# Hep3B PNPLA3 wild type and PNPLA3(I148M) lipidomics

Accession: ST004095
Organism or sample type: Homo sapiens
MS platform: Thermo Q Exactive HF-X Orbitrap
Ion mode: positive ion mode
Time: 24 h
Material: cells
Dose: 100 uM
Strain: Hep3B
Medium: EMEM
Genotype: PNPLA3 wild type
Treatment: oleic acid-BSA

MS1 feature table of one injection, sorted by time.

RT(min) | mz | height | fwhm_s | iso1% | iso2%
16.56 | 661.5165 | 6.1e6 | 7 | 41 | 14
16.56 | 352.2455 | 7.9e5 | 182 | 21 | -
16.56 | 615.4869 | 7.1e5 | 272 | - | -
16.59 | 732.5900 | 6.8e5 | 7 | 45 | -
16.62 | 1027.9108 | 1.2e6 | 136 | - | -
16.62 | 826.6308 | 8.6e5 | 7 | 48 | -
16.64 | 692.6184 | 1.6e6 | 5 | 51 | 15
16.64 | 758.6057 | 1.4e6 | 8 | 44 | -
16.64 | 697.5741 | 9.9e5 | 7 | 58 | -
16.65 | 580.6024 | 2.3e6 | 6 | 45 | -
16.65 | 747.6774 | 6.8e5 | 11 | - | -
16.68 | 684.6503 | 6.5e5 | 5 | - | -
16.68 | 622.6131 | 5.5e5 | 5 | - | -
16.70 | 686.5847 | 4.9e6 | 6 | 51 | 16
16.70 | 612.6076 | 4.4e6 | 5 | 39 | 14
16.70 | 1296.2507 | 4.3e6 | 4 | 74 | 42
16.70 | 974.7498 | 3.7e6 | 5 | 64 | 26
16.70 | 676.6711 | 1.7e6 | 6 | 48 | -
16.70 | 264.2684 | 1.6e6 | 5 | 26 | -
16.70 | 654.6120 | 1.5e6 | 6 | 54 | -
16.70 | 1302.2446 | 1.3e6 | 5 | 81 | 43
16.70 | 706.6816 | 9.6e5 | 5 | - | -
16.70 | 654.6389 | 6.7e5 | 6 | 56 | -
16.70 | 1280.2575 | 6.5e5 | 4 | 93 | -
16.70 | 826.6681 | 6.3e5 | 31 | - | -
16.70 | 777.7798 | 6.0e5 | 5 | 52 | -
16.70 | 707.7025 | 5.5e5 | 5 | - | -
16.71 | 699.6034 | 1.8e6 | 165 | - | -
16.74 | 985.9077 | 1.2e6 | 4 | 46 | -
16.76 | 1011.9169 | 2.4e6 | 6 | 84 | -
16.76 | 989.8618 | 1.9e6 | 6 | 66 | 21
16.76 | 808.6210 | 1.5e6 | 6 | 49 | -
16.76 | 838.6305 | 1.3e6 | 6 | 50 | 22
16.76 | 1026.9487 | 5.3e5 | 6 | - | -
16.78 | 947.9112 | 3.5e6 | 6 | 69 | 23
16.78 | 823.6665 | 1.7e6 | 18 | 58 | -
16.83 | 246.1012 | 1.2e6 | 264 | - | -
16.85 | 628.5995 | 2.4e6 | 5 | 42 | -
16.85 | 650.6563 | 1.7e6 | 5 | 41 | -
16.85 | 838.7109 | 7.9e5 | 6 | 67 | -
16.86 | 634.6130 | 5.8e5 | 4 | 44 | -
16.88 | 666.6521 | 4.5e6 | 5 | 38 | 9
16.88 | 660.5689 | 1.6e6 | 5 | 42 | 15
16.88 | 1266.2013 | 9.8e5 | 4 | 73 | -
16.88 | 586.5920 | 7.1e5 | 5 | 41 | 28
16.89 | 674.6450 | 1.3e6 | 6 | 50 | -
16.89 | 656.6338 | 1.1e6 | 6 | 40 | -
16.89 | 696.6259 | 1.1e6 | 6 | 42 | -
16.89 | 714.6891 | 7.1e5 | 7 | 44 | -
16.89 | 697.6611 | 6.0e5 | 7 | 51 | -
16.96 | 1054.2967 | 3.2e6 | 6 | 101 | 94
16.96 | 850.6291 | 7.1e5 | 6 | 58 | -
16.96 | 744.6471 | 5.5e5 | 6 | - | -
16.96 | 1082.3090 | 5.3e5 | 6 | 87 | 66
16.97 | 1102.8044 | 8.9e5 | 10 | 72 | -
16.99 | 636.6287 | 8.6e5 | 6 | - | -
16.99 | 662.6442 | 6.3e5 | 6 | - | -
17.00 | 800.6501 | 7.3e5 | 21 | - | -
17.02 | 708.6094 | 1.1e6 | 38 | 42 | -
17.02 | 230.1236 | 5.6e5 | 289 | - | -
17.04 | 751.5635 | 6.7e5 | 6 | 46 | -
17.05 | 876.6469 | 1.7e6 | 6 | 52 | 41
17.07 | 834.6792 | 4.0e6 | 6 | 53 | 14
17.07 | 794.6867 | 3.1e6 | 6 | 55 | 14
17.07 | 633.6342 | 6.9e5 | 8 | 25 | -
17.09 | 654.6381 | 8.0e5 | 6 | 44 | -
17.11 | 692.6665 | 6.4e6 | 6 | 43 | 13
17.11 | 686.5853 | 2.2e6 | 6 | 48 | 14
17.11 | 1318.2331 | 1.8e6 | 4 | 89 | 40
17.11 | 612.6080 | 9.1e5 | 6 | 50 | -
17.13 | 863.6988 | 5.4e5 | 19 | 42 | -
17.14 | 802.6321 | 5.0e6 | 6 | 57 | 16
17.14 | 876.6858 | 9.1e5 | 24 | 67 | -
17.14 | 383.3307 | 5.3e5 | 6 | - | -
17.17 | 723.6015 | 4.7e6 | 179 | 49 | -
17.20 | 745.6564 | 6.4e6 | 185 | 48 | -
17.20 | 729.6602 | 2.6e6 | 165 | - | -
17.20 | 1028.7892 | 1.2e6 | 7 | 65 | 26
17.20 | 707.4908 | 6.4e5 | 110 | - | -
17.22 | 662.6445 | 1.4e6 | 7 | - | -
17.22 | 644.6343 | 9.7e5 | 7 | 65 | -
17.22 | 727.5637 | 7.6e5 | 15 | 60 | -
17.23 | 624.6287 | 9.5e5 | 6 | 37 | -
17.26 | 844.6788 | 6.3e6 | 21 | 49 | -
17.30 | 776.6524 | 1.8e6 | 21 | 54 | 16
17.30 | 847.6773 | 8.8e5 | 25 | - | -
17.30 | 803.6723 | 7.7e5 | 21 | - | -
17.30 | 650.6422 | 7.5e5 | 6 | 68 | -
17.31 | 878.6601 | 6.2e5 | 6 | 55 | -
17.33 | 1026.9454 | 9.9e5 | 6 | 36 | -
17.33 | 698.6083 | 6.4e5 | 11 | - | -
17.33 | 821.7075 | 5.3e5 | 14 | 33 | -
17.34 | 1011.9167 | 5.0e6 | 7 | 78 | -
17.34 | 984.9047 | 4.7e6 | 4 | 83 | 29
17.34 | 989.8612 | 3.5e6 | 7 | 66 | 28
17.34 | 846.6764 | 1.7e6 | 26 | - | -
17.34 | 802.6715 | 1.3e6 | 17 | - | -
17.34 | 1025.9328 | 7.5e5 | 6 | - | -
17.34 | 905.6700 | 6.7e5 | 11 | 55 | -
17.34 | 874.6561 | 5.8e5 | 21 | 67 | -
